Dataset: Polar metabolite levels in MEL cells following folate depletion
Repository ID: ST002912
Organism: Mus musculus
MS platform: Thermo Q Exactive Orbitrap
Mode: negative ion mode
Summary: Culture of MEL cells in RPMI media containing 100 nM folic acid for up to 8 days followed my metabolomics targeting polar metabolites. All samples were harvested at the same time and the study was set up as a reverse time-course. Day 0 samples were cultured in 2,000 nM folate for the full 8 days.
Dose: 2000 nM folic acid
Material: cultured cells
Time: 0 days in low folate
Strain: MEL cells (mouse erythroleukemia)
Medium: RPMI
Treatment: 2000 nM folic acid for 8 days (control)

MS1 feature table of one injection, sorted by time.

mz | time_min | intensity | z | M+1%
156.968 | 9.12 | 1.1e5 | - | -
215.115 | 9.12 | 1.1e5 | - | -
80.965 | 9.12 | 1.1e5 | - | -
137.025 | 9.12 | 7.9e4 | - | -
506.083 | 9.12 | 4.1e4 | - | -
378.074 | 9.16 | 2.0e5 | - | -
130.088 | 9.16 | 1.9e5 | - | -
311.170 | 9.16 | 1.9e5 | - | -
116.960 | 9.16 | 1.8e5 | - | -
149.046 | 9.16 | 9.2e4 | - | -
272.945 | 9.16 | 8.2e4 | - | -
404.016 | 9.16 | 7.9e4 | - | -
134.047 | 9.16 | 7.6e4 | - | -
76.970 | 9.19 | 3.3e5 | - | -
397.081 | 9.19 | 3.2e5 | - | -
143.035 | 9.19 | 3.0e5 | - | -
321.047 | 9.19 | 2.5e5 | - | -
318.078 | 9.19 | 2.4e5 | - | -
114.056 | 9.19 | 2.0e5 | - | -
241.218 | 9.19 | 1.3e5 | - | -
98.025 | 9.19 | 1.3e5 | - | -
374.115 | 9.19 | 1.3e5 | - | -
380.074 | 9.19 | 1.2e5 | - | -
538.084 | 9.19 | 1.2e5 | - | -
313.005 | 9.19 | 9.4e4 | - | -
398.059 | 9.19 | 9.2e4 | - | -
137.036 | 9.19 | 8.3e4 | - | -
203.057 | 9.19 | 8.2e4 | - | -
112.041 | 9.19 | 6.1e4 | - | -
172.971 | 9.19 | 5.9e4 | - | -
95.014 | 9.19 | 5.7e4 | - | -
347.027 | 9.23 | 4.1e5 | - | -
166.055 | 9.23 | 4.0e5 | - | -
576.033 | 9.23 | 3.7e5 | - | -
218.031 | 9.23 | 3.3e5 | - | -
409.045 | 9.23 | 3.2e5 | - | -
90.972 | 9.23 | 3.1e5 | - | -
408.061 | 9.23 | 2.9e5 | - | -
172.958 | 9.23 | 2.8e5 | - | -
486.057 | 9.23 | 2.2e5 | - | -
